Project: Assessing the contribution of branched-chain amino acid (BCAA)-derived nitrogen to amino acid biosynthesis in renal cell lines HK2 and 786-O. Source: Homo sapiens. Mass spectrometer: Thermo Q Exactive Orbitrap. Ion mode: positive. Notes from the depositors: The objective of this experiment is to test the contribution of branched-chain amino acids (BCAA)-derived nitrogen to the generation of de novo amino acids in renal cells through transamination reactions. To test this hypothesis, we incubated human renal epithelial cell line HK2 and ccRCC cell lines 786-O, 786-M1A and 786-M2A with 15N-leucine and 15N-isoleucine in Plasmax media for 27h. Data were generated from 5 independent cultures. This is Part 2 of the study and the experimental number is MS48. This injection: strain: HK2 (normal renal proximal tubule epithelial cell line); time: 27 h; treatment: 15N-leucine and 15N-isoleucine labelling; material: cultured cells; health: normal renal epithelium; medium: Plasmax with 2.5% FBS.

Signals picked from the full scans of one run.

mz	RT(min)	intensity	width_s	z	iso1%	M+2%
107.049	1.56	3.9e5	9	-	-	-
221.117	1.56	3.9e5	13	-	-	-
443.271	1.56	3.9e5	9	-	-	-
327.137	1.56	3.9e5	21	-	-	-
445.242	1.56	3.7e5	7	-	-	-
467.224	1.56	3.6e5	8	-	-	-
177.054	1.56	3.5e5	19	-	-	-
378.205	1.56	3.2e5	13	-	-	-
544.295	1.56	3.1e5	7	-	-	-
339.179	1.56	3.1e5	9	-	-	-
740.462	1.56	3.1e5	8	-	-	-
510.300	1.56	3.1e5	8	-	-	-
428.263	1.56	2.9e5	5	-	-	-
225.148	1.56	2.9e5	8	-	-	-
251.142	1.56	2.7e5	21	-	-	-
315.137	1.56	2.4e5	9	-	-	-
253.179	1.56	2.3e5	66	-	-	-
195.137	1.56	2.3e5	10	-	-	-
223.096	1.56	2.3e5	23	-	-	-
249.205	1.56	2.1e5	8	-	-	-
736.429	1.58	9.8e5	9	1	36	-
652.409	1.58	8.2e5	9	-	-	-
235.153	1.58	6.5e5	8	-	-	-
421.258	1.58	6.3e5	9	-	-	-
399.245	1.58	6.3e5	8	2	51	-
500.320	1.58	6.3e5	13	-	-	-
502.291	1.58	6.1e5	9	-	-	-
508.375	1.58	6.0e5	10	-	-	-
105.033	1.58	5.8e5	13	-	-	-
105.070	1.58	5.5e5	22	-	-	-
547.318	1.58	4.8e5	10	-	-	-
525.305	1.58	4.8e5	13	2	63	-
118.065	1.58	4.6e5	21	-	-	-
738.444	1.58	4.6e5	9	2	102	-
456.242	1.58	4.2e5	8	-	-	-
696.436	1.58	4.2e5	12	-	-	-
662.358	1.58	4.2e5	6	-	-	-
155.046	1.58	4.2e5	6	-	-	-
459.266	1.58	4.1e5	13	2	52	-
460.273	1.58	3.5e5	9	-	-	-
500.268	1.58	3.2e5	6	-	-	-
464.312	1.58	3.2e5	8	-	-	-
191.164	1.58	3.0e5	81	-	-	-
522.318	1.58	3.0e5	6	-	-	-
706.382	1.58	2.6e5	5	-	-	-
109.101	1.58	2.6e5	27	-	-	-
572.332	1.58	2.6e5	8	-	-	-
239.106	1.58	2.0e5	8	-	-	-
518.316	1.60	1.3e6	12	2	54	-
328.195	1.60	1.2e6	8	-	-	-
608.383	1.60	9.4e5	9	1	33	-
474.290	1.60	9.3e5	10	2	46	-
372.221	1.60	8.6e5	8	-	-	-
426.356	1.60	8.1e5	10	1	33	-
192.138	1.60	8.0e5	10	-	-	-
480.306	1.60	7.4e5	10	-	-	-
312.182	1.60	6.9e5	32	-	-	-
377.232	1.60	6.4e5	8	-	-	-
416.248	1.60	5.7e5	9	-	-	-
503.292	1.60	5.6e5	12	-	-	-
204.105	1.60	5.3e5	9	-	-	-
524.371	1.60	4.8e5	9	-	-	-
224.185	1.60	4.5e5	8	-	-	-
568.338	1.60	4.4e5	9	-	-	-
506.359	1.60	4.4e5	10	-	-	-
412.216	1.60	4.4e5	5	-	-	-
221.138	1.60	4.1e5	6	-	-	-
725.556	1.60	4.1e5	17	-	-	-
430.263	1.60	3.7e5	8	-	-	-
550.384	1.60	3.2e5	8	-	-	-
570.354	1.60	3.1e5	10	-	-	-
546.354	1.60	2.9e5	6	-	-	-
386.201	1.60	2.9e5	13	-	-	-
325.121	1.60	1.8e5	28	-	-	-
496.302	1.62	1.1e6	10	2	57	-
544.337	1.62	8.4e5	9	1	33	-
452.276	1.62	7.4e5	9	-	-	-
574.305	1.62	6.8e5	9	-	-	-
172.133	1.62	5.9e5	10	-	-	-
117.070	1.62	5.6e5	32	-	-	-
399.357	1.62	5.3e5	8	-	-	-
398.340	1.62	5.2e5	33	-	-	-
618.331	1.62	5.1e5	9	-	-	-
534.310	1.62	4.9e5	13	-	-	-
481.279	1.62	4.8e5	12	2	37	-
436.354	1.62	4.8e5	8	-	-	-
226.179	1.62	3.8e5	9	-	-	-
437.253	1.62	3.8e5	8	-	-	-
244.190	1.62	3.8e5	7	-	-	-
342.175	1.62	3.4e5	14	-	-	-
488.269	1.62	3.4e5	10	-	-	-
438.296	1.62	3.1e5	5	-	-	-
368.190	1.62	2.9e5	8	-	-	-
361.179	1.62	2.7e5	16	-	-	-
466.327	1.64	1.3e6	9	1	31	-
299.109	1.64	1.3e6	8	-	-	-
494.323	1.64	9.2e5	9	-	-	-
408.322	1.64	6.5e5	10	-	-	-
363.176	1.64	5.3e5	14	-	-	-
400.341	1.64	4.0e5	9	-	-	-
